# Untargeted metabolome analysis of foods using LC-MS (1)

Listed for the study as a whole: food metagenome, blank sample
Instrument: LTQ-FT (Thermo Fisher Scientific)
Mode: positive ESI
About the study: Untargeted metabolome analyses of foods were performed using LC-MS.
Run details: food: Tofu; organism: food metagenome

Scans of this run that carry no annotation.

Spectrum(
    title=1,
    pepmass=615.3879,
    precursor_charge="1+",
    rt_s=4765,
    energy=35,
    ms2=[(597.2596, 1000), (494.2401, 469), (583.1461, 256), (579.1229, 151), (600.0018, 148), (368.7003, 140), (427.4209, 130), (439.4354, 112), (543.4803, 106), (259.0815, 101), (562.2545, 95), (461.2549, 91), (510.2480, 91), (553.4332, 83), (320.7702, 77), (483.5743, 71), (514.0206, 61), (588.7418, 58), (315.9582, 55), (521.3307, 55), (469.2232, 52), (373.4371, 52), (462.4758, 49), (571.6118, 40), (570.4598, 32), (486.1338, 24)]
)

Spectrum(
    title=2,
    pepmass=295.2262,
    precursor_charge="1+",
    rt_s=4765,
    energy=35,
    ms2=[(277.1925, 1000), (259.2037, 64), (195.0601, 51), (237.1608, 46), (211.0071, 43), (171.0097, 30), (267.2738, 26), (241.2361, 26), (219.1201, 26), (197.1050, 26), (165.8517, 23), (253.2764, 22), (181.1343, 20), (199.2429, 15), (139.0930, 13), (161.1131, 13), (165.0703, 12), (179.0463, 12), (231.1192, 12), (141.0654, 11), (148.9642, 11), (249.2306, 10)]
)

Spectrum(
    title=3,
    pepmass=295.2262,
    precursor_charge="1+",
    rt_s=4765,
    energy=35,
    ms2=[(279.2281, 1000), (239.1564, 73), (209.1373, 25), (243.2606, 24), (196.9143, 21), (138.9626, 20), (221.1426, 18), (219.1331, 17), (142.9152, 16), (210.8989, 16), (184.9694, 15), (261.1560, 14), (153.1984, 13), (255.9377, 12), (255.3120, 11), (169.1093, 11), (222.8714, 10)]
)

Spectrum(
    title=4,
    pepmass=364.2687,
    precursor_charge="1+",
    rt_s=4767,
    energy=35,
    ms2=[(346.1214, 1000), (314.7033, 649), (261.1658, 593), (347.0152, 507), (355.4252, 441), (219.2676, 204), (210.8790, 187), (328.9046, 137), (332.8687, 114), (221.0179, 110), (308.9936, 93), (310.6924, 92), (125.1638, 90), (286.9584, 89), (328.1610, 88), (277.2374, 82), (120.9283, 81), (137.0813, 78), (155.0544, 76), (156.8878, 76), (265.0931, 75), (171.1588, 60), (274.0980, 56), (195.2039, 51), (241.2187, 48), (138.9583, 44), (126.9925, 44), (285.2635, 43)]
)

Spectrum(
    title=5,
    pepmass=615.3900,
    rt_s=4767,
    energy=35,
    ms2=[(597.4457, 1000), (494.2470, 284), (565.2491, 193), (309.1851, 172), (522.5555, 138), (322.2584, 130), (496.9508, 130), (598.1017, 100), (432.7123, 98), (583.3805, 97), (485.9396, 80), (368.3584, 69), (244.8672, 69), (458.1520, 66), (491.2809, 57), (579.5185, 54), (457.3285, 44), (317.8819, 44), (403.4367, 43), (487.3879, 38), (540.3175, 35), (395.3871, 35), (462.0119, 32)]
)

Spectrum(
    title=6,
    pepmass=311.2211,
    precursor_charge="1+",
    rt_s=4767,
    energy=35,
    ms2=[(293.1285, 1000), (275.2612, 199), (253.1348, 47), (196.9976, 25), (225.1597, 21), (222.9675, 20), (140.8792, 17), (155.1325, 17), (193.1350, 17), (211.1638, 16), (257.1471, 15), (293.7872, 15), (245.2497, 14), (182.0959, 14), (276.1763, 13), (280.3134, 12), (156.9022, 12), (298.7320, 12), (234.9957, 11), (135.0698, 11)]
)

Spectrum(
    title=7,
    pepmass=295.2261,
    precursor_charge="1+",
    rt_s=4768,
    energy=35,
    ms2=[(277.2210, 1000), (259.1548, 75), (195.0864, 51), (237.1567, 35), (171.0652, 35), (235.1106, 29), (166.0916, 28), (253.1597, 27), (211.0766, 25), (163.1487, 22), (241.1316, 20), (156.8871, 17), (139.0936, 15), (197.0249, 15), (175.0032, 13), (221.0402, 13), (179.0220, 12), (99.0495, 11), (193.0660, 11), (133.1025, 11), (151.0900, 10), (231.2914, 10)]
)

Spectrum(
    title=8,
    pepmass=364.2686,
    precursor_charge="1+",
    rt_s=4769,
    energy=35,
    ms2=[(345.9543, 1000), (346.9500, 278), (329.2457, 147), (328.3890, 147), (175.1010, 135), (167.0159, 116), (308.2820, 113), (169.1671, 110), (153.1297, 98), (217.1846, 93), (350.2836, 89), (190.8895, 84), (111.1127, 75), (180.9812, 72), (156.8822, 68), (221.1809, 66), (237.0249, 64), (305.1879, 63), (97.0492, 62), (118.9950, 58), (278.9097, 56), (293.1671, 56), (115.0831, 52), (336.2758, 52), (158.9796, 52), (321.3063, 52), (356.1786, 49), (306.2852, 46)]
)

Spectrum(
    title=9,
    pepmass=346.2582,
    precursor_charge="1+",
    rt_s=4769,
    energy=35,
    ms2=[(328.2057, 1000), (191.0688, 447), (297.1138, 156), (310.1183, 143), (293.2321, 134), (183.1303, 109), (315.1437, 87), (329.0659, 85), (167.1605, 72), (211.1732, 67), (239.1825, 60), (161.2108, 56), (235.1830, 55), (310.9106, 53), (267.1795, 52), (122.9386, 51), (225.1300, 50), (197.1088, 48), (233.2014, 44), (222.9929, 43), (217.2198, 35), (256.8683, 32), (187.1376, 29), (326.1953, 28), (250.2750, 28), (231.9485, 28), (140.8321, 23), (133.0504, 22)]
)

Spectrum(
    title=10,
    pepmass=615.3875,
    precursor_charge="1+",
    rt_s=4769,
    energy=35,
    ms2=[(597.4509, 1000), (601.1776, 705), (494.3055, 520), (459.3057, 449), (490.1953, 445), (318.9752, 393), (583.1199, 271), (285.1009, 221), (596.8227, 207), (275.3416, 207), (580.2686, 201), (462.1802, 194), (237.0545, 189), (271.2704, 148), (485.3582, 137), (557.5094, 117), (395.4014, 116), (566.4077, 75)]
)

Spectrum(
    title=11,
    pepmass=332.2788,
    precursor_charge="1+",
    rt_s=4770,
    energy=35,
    ms2=[(297.2276, 1000), (314.3633, 817), (191.1109, 645), (315.1464, 335), (300.9901, 253), (142.9170, 241), (269.1941, 201), (240.1333, 182), (145.0566, 149), (206.9572, 142), (260.9295, 121), (165.2006, 115), (219.0450, 110), (213.0058, 104), (214.8848, 74), (287.8674, 55), (265.1045, 41)]
)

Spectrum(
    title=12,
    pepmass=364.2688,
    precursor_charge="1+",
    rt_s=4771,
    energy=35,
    ms2=[(346.1402, 1000), (328.1588, 450), (148.9867, 272), (347.3094, 207), (269.2000, 202), (218.1621, 193), (109.0198, 151), (306.7737, 143), (323.3430, 137), (201.2242, 120), (282.0688, 103), (210.9292, 100), (195.1207, 93), (136.9851, 92), (125.0396, 85), (315.0611, 77), (229.1356, 68), (261.3234, 57), (351.2527, 54), (276.9946, 52), (341.6880, 50), (312.1672, 49), (243.0492, 44), (183.0755, 40), (236.0698, 38), (329.3808, 38), (251.2151, 35), (139.0706, 34)]
)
